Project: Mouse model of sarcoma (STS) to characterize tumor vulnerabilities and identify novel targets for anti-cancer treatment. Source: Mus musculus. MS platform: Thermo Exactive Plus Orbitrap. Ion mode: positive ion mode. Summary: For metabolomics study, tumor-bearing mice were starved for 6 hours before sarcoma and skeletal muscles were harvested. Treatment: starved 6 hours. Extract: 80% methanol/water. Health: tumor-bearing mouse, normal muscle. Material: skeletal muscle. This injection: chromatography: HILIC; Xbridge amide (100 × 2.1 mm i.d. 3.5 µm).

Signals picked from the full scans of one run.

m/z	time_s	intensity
419.315	173	2.4e4
339.289	173	2.2e4
268.999	173	2.2e4
182.129	173	2.1e4
155.082	173	1.9e4
288.290	174	2.3e5
278.248	174	2.3e5
116.071	174	1.4e5
810.506	174	4.3e4
292.264	174	4.2e4
820.549	174	3.7e4
131.342	174	2.8e4
500.278	174	2.5e4
772.547	174	2.2e4
306.279	174	2.1e4
478.294	176	4.2e5
538.387	176	4.0e5
444.369	176	2.9e5
127.050	176	2.7e5
74.096	176	2.0e5
130.086	176	1.3e5
131.092	176	9.2e4
562.327	176	9.1e4
368.153	176	6.1e4
852.554	176	5.8e4
543.327	176	5.8e4
702.214	176	5.5e4
165.051	176	4.8e4
264.233	176	3.0e4
102.055	176	2.8e4
357.237	176	2.5e4
796.548	176	2.0e4
811.424	177	3.1e5
552.403	177	1.9e5
813.424	177	1.2e5
425.189	177	9.0e4
508.342	177	7.7e4
219.116	177	4.4e4
524.340	178	2.5e5
88.076	179	4.3e5
72.079	179	1.8e5
124.084	179	1.2e5
237.136	179	4.9e4
124.335	179	2.2e4
97.055	180	3.5e5
883.560	180	1.5e5
534.296	180	1.1e5
109.329	180	7.9e4
150.977	180	6.5e4
124.024	180	6.5e4
72.078	180	6.4e4
754.597	180	2.7e4
362.987	181	9.8e4
340.250	181	9.3e4
172.045	181	4.1e4
388.261	183	3.9e5
170.012	183	6.0e4
195.062	183	5.8e4
363.237	184	1.2e5
97.057	184	8.8e4
387.980	184	8.4e4
504.306	184	5.8e4
341.306	184	5.2e4
570.343	184	5.1e4
410.211	184	4.9e4
752.524	184	4.7e4
73.083	184	2.8e4
136.024	184	2.3e4
154.035	184	2.2e4
97.557	184	1.8e4
828.554	185	3.7e5
505.306	185	3.5e5
510.393	185	3.3e5
812.427	185	1.7e5
786.507	185	1.7e5
97.181	185	1.5e5
97.306	185	1.3e5
388.478	185	1.1e5
418.239	185	9.4e4
834.569	185	6.8e4
438.324	185	5.8e4
151.061	185	4.8e4
213.091	185	4.3e4
211.039	185	4.3e4
188.023	185	3.7e4
91.054	185	2.1e4
136.039	186	4.5e5
154.050	186	2.4e5
468.308	186	1.9e5
753.595	186	8.0e4
316.321	186	5.7e4
169.028	186	5.6e4
140.002	186	5.4e4
313.274	186	3.9e4
414.322	187	4.0e5
72.079	187	2.4e5
136.062	187	2.1e5
175.048	187	8.5e4
476.277	187	7.5e4
70.063	187	3.9e4
142.017	187	3.8e4
239.149	187	3.2e4
388.269	188	1.9e5
182.048	188	9.0e4
484.316	188	3.6e4
136.040	189	2.9e5
135.003	189	1.2e5
388.141	189	9.7e4
389.264	189	8.3e4
124.024	189	3.9e4
120.066	189	3.3e4
483.648	191	1.2e5
468.344	191	1.2e5
214.038	191	9.4e4
72.081	191	6.2e4
580.434	191	5.8e4
247.043	191	4.0e4
89.079	191	3.2e4
111.067	191	3.1e4
326.217	191	2.7e4
234.134	191	2.7e4
836.521	191	2.6e4
642.437	192	4.0e5
412.307	192	1.6e5
402.336	192	1.1e5
440.315	192	8.7e4
125.071	192	8.6e4
724.967	192	7.0e4
245.186	192	6.1e4
878.570	192	5.9e4
229.144	192	5.6e4
239.106	192	4.3e4
457.277	192	3.4e4
150.027	192	3.3e4
816.553	192	3.3e4
606.450	192	2.8e4
295.166	192	2.3e4
398.375	192	2.3e4
389.346	192	2.0e4
314.233	193	3.0e5
258.074	193	1.2e5
134.081	193	8.1e4
461.211	193	7.4e4
363.487	193	6.3e4
220.129	193	4.4e4
813.684	193	3.2e4
538.424	193	2.9e4
207.029	193	2.4e4
160.097	193	2.3e4
209.102	193	2.2e4
290.592	193	2.1e4
118.123	193	2.1e4
264.082	193	1.8e4
109.032	193	1.8e4
233.073	194	7.4e4
249.051	194	6.5e4
231.084	194	3.0e4
290.792	194	2.8e4
102.055	194	2.6e4
174.149	194	2.3e4
229.155	194	2.1e4
96.044	194	1.9e4
105.070	194	1.8e4
189.019	194	1.8e4
540.366	195	5.6e4
166.951	195	3.2e4
273.048	197	4.7e4
98.024	197	2.4e4
145.076	197	2.1e4
388.305	198	2.2e5
101.071	198	2.2e5
113.035	198	8.9e4
141.004	198	8.3e4
168.113	198	7.0e4
625.410	199	8.8e4
111.046	199	4.7e4
647.392	199	3.9e4
477.297	199	2.9e4
261.068	199	2.7e4
263.143	199	2.1e4
180.102	199	1.9e4
778.538	200	4.0e5
386.291	200	2.1e5
812.523	200	7.4e4
826.536	200	6.0e4
119.035	200	5.3e4
414.215	200	5.1e4
663.366	200	4.2e4
398.241	200	3.5e4
842.510	200	2.0e4
121.072	202	4.6e5
104.107	202	3.1e5
670.468	202	1.3e5
302.233	202	7.2e4
426.406	202	5.4e4
147.077	202	4.1e4
89.506	202	3.8e4
203.063	202	3.3e4
92.284	202	2.9e4
74.097	203	2.0e5
